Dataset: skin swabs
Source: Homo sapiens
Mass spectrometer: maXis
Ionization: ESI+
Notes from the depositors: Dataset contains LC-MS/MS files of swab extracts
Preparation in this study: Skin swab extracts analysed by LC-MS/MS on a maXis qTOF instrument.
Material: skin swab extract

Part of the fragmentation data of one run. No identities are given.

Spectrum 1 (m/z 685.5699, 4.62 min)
89.0579 3
240.2305 100
241.2341 17
242.2368 2
343.2930 40
344.2946 7

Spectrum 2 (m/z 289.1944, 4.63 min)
163.1471 5
181.1592 3
227.1637 4
245.1730 13
271.1889 100
272.1915 16

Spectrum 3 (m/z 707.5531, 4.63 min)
89.0594 23
103.0263 10
127.0746 8
133.0830 25
149.0269 8
155.0968 8
175.0930 8
176.0712 8
193.0496 18
199.1301 9
230.1518 8
240.2334 18
262.2099 14
281.1060 8
307.2693 12
343.2920 12
344.2959 10
350.2027 8
365.2779 100
366.2797 12
381.1916 10
437.2316 12
533.4047 8
634.6846 17
644.7311 9
669.4275 20
670.4480 9
693.3061 8

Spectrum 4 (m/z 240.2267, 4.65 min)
84.0858 100
195.1267 93

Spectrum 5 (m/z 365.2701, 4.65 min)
126.0484 60
167.1018 64
174.1415 74
203.1461 51
225.1643 42
240.2368 60
248.1932 49
257.1880 46
278.6919 21
283.1184 53
285.1824 72
298.8432 85
303.2354 58
305.2050 42
307.2753 47
331.2539 100
348.2603 56
351.2146 30

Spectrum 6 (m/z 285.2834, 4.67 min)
93.0556 2
183.1716 3
240.2293 100
241.2359 12

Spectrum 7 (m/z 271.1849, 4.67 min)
83.0887 5
93.0672 9
95.0816 7
109.0629 9
122.1003 6
131.0869 6
199.0882 1
228.2341 7
239.1049 6
240.2282 3
255.2002 8
268.9090 3
271.1878 100

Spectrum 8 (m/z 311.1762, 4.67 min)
97.0927 89
112.9677 100
167.1022 96
170.8554 49
208.1423 89
242.1024 44
308.1810 24
309.1295 53
309.1985 93

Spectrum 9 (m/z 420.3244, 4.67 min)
103.0712 8
121.1035 12
123.0740 7
146.0663 6
183.1351 8
226.2493 8
231.0006 8
252.1311 6
271.1608 7
304.0376 11
307.2710 6
314.2762 10
330.3053 9
335.2065 1
343.2214 7
346.1619 8
349.1505 4
359.1786 9
363.2548 7
377.3144 7
381.0990 7
384.2985 7
391.1067 6
395.2538 9
396.1830 6
400.2053 7
418.2637 6
420.3301 100

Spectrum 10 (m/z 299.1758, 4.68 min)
80.9451 3
109.1003 3
147.1187 5
165.1241 4
193.1199 8
213.1613 4
230.0888 3
240.2322 100
251.1121 3
257.2437 5
265.1824 4
281.1758 5
283.1682 3
284.0931 3
299.1797 5

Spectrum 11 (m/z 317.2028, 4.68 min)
91.0480 20
101.0589 63
155.0995 47
175.1502 50
189.1227 38
213.1623 43
214.1174 47
215.1425 67
215.1778 38
219.1369 33
231.1703 45
243.1744 54
256.1816 38
264.0844 48
271.2072 100
272.2153 75
273.2312 60
279.1840 33
291.2220 40
293.1463 44
299.1826 46
301.2238 35
315.1868 40

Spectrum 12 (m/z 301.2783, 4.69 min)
240.2308 94
241.2344 11
301.2825 100

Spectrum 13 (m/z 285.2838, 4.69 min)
127.0712 5
142.0665 4
155.9964 3
177.1660 3
179.1413 3
183.1730 6
227.7953 5
228.1322 6
231.0923 6
240.2299 100
241.2164 3
241.2402 3
249.2292 3
267.1619 3
267.1926 4

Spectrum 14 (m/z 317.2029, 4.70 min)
102.0500 10
125.0961 11
135.1199 5
139.1092 9
148.0543 6
159.1160 9
163.1119 14
169.1015 4
183.1466 9
189.1255 5
197.1363 9
207.0331 6
215.1384 16
228.1769 9
229.1532 9
231.2089 5
243.2164 7
255.2111 18
256.1765 8
256.2624 8
271.2025 28
272.2062 12
276.1457 5
287.1940 9
301.2130 6
315.1903 6
315.3113 10
317.2072 100

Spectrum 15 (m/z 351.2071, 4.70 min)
107.0821 27
135.1139 15
165.1241 17
172.1227 20
179.1038 19
182.0455 19
198.2084 19
199.1511 17
219.1005 20
231.1350 31
241.2053 28
242.1691 15
243.2120 20
271.2026 38
273.2202 16
287.2034 45
288.1962 21
289.1453 15
289.2119 52
303.1938 15
305.2042 18
307.2221 18
311.1615 14
317.2042 48
333.2062 49
335.2204 100
336.2328 25
349.1632 17

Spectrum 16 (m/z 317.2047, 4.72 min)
98.0534 22
148.0620 11
154.0934 15
157.0973 12
167.0222 12
183.1715 21
191.1528 18
197.1356 33
215.1397 27
219.1252 20
230.1627 16
255.2015 15
256.2613 23
257.1644 9
257.2639 24
271.2040 61
274.0578 4
274.9344 14
293.0365 13
301.2135 28
315.1850 34
317.2082 100

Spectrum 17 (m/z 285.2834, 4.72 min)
117.0729 15
127.1465 11
133.0994 12
169.0990 14
219.2054 7
240.2308 100
241.2379 14
242.1206 16
244.0821 6
245.2274 13
248.9123 8
249.1913 20
262.0726 15
266.1849 14
267.3014 9
282.3076 5

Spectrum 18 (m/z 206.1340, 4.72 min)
76.0719 5
170.1129 9
188.1319 3
206.1368 100

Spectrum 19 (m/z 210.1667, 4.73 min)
100.0972 100
100.9102 8
101.1178 4
135.0403 22
135.1172 19
138.1261 13
165.1369 50
175.1041 25
191.1474 27
193.1521 16

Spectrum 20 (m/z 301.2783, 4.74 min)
97.0980 14
109.0981 39
133.0993 16
136.0860 21
143.0840 14
171.1189 16
171.1467 18
179.1029 15
193.1210 23
213.1613 21
219.0847 14
219.1365 14
223.1496 13
227.9826 13
236.9937 19
240.2298 100
241.2368 65
243.1680 15
254.2399 24
255.2102 17
256.2082 16
260.1196 25
265.0438 21
267.1712 14
296.0535 12
299.2102 19
299.3040 15
301.2799 94

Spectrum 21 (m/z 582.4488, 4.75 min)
87.0596 8
89.0569 8
103.0352 8
117.0533 11
133.0844 32
139.0716 9
175.1176 15
177.1108 16
191.1252 10
193.0470 31
198.1138 12
220.1636 17
221.1174 10
221.1374 8
222.1353 9
228.1241 9
264.1781 10
295.1065 9
299.1674 9
325.1289 13
331.2024 9
352.1408 9
369.2340 12
380.1920 8
391.1494 8
538.4297 8
580.3760 13
582.4510 100

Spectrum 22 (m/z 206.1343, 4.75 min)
102.0523 7
170.1156 22
176.9935 8
188.1250 21
206.1375 100

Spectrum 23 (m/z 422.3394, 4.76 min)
93.0543 4
119.0828 4
153.9956 3
162.1060 4
179.0823 5
206.1183 4
250.1650 4
255.1616 5
270.2372 6
286.2724 11
291.2707 3
297.1469 2
299.1848 5
305.1764 2
309.8980 3
319.1948 3
319.3011 5
330.3029 16
331.2942 3
374.0698 2
374.3272 7
383.1255 2
403.2726 3
404.3410 3
412.2790 3
419.9806 4
420.3341 8
422.3446 100

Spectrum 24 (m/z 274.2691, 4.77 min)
82.0251 100
107.1354 52
169.1233 85
175.1157 56
190.9994 76
212.2269 57
234.0117 63
245.2155 82
246.1899 62
254.2434 49
255.1774 67
255.2456 58
272.2600 57

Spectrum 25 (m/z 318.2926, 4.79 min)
109.1005 8
121.0992 7
143.0839 7
147.1192 7
151.1109 6
153.0983 6
161.1349 7
171.1173 10
173.1309 8
191.1082 9
191.1409 11
193.1218 21
199.1448 7
203.1399 6
212.2360 14
213.1582 7
227.1797 7
243.2109 6
245.1513 11
245.2168 8
255.2110 44
256.2080 10
259.1686 7
273.2220 100
274.2242 11
289.2172 16
301.2154 63
302.2187 10

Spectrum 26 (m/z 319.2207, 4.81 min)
109.1012 8
123.1164 8
125.0964 5
133.1038 4
145.0979 7
147.1149 4
149.0959 8
149.1285 4
163.1116 6
164.0194 5
165.1244 6
171.1191 11
173.1282 5
191.1419 7
193.1202 10
198.1317 5
199.1448 21
209.1430 5
217.1210 7
218.1232 5
253.1922 6
255.2097 31
256.2145 14
273.2201 100
274.2194 31
275.2000 6
301.2130 59
302.2173 12

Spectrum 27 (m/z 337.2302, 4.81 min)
93.0720 12
109.0993 11
116.0647 11
121.1011 19
135.1161 29
137.1296 27
147.1156 11
148.1218 11
161.1351 13
180.1129 10
193.1209 46
245.1505 15
245.2224 69
246.2280 16
255.2085 57
256.2150 11
271.2030 22
273.2202 100
274.2192 39
291.2308 51
292.2311 19
293.2071 12
301.2141 49
302.2192 24
317.2014 17
319.2259 70
320.2223 27
337.2334 66

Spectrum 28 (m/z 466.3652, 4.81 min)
132.0992 3
142.9351 1
148.0943 3
161.1133 2
171.1020 3
177.1120 2
180.1009 3
203.0211 2
218.1399 2
226.2441 3
246.0708 1
257.2610 2
270.2397 2
286.2744 13
288.2695 1
298.1853 2
323.2219 3
358.2988 4
364.1386 2
371.2386 2
374.3254 4
394.2474 2
410.1400 2
423.0232 2
427.1412 2
464.3552 5
464.3973 9
466.3713 100

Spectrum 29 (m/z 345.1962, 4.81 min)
127.0332 40
140.0661 16
181.8980 53
213.1309 84
240.2264 100
254.2414 44
272.2610 56
276.0926 52
287.1047 28
305.1552 69
309.2068 56
326.9547 50
342.0385 28
343.1741 31
343.2968 85

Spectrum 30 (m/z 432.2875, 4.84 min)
133.0814 39
146.1109 22
188.1251 39
189.1241 20
203.1344 22
207.1411 16
228.1146 69
245.1351 19
257.1532 16
273.2076 19
275.1060 28
276.1379 26
294.1344 14
300.2855 24
303.1014 20
306.2807 9
340.2647 20
348.7623 24
387.2067 17
391.1879 25
393.1981 23
397.1938 21
402.3319 21
403.3242 12
414.2808 32
415.2574 12
415.2931 23
432.2929 100
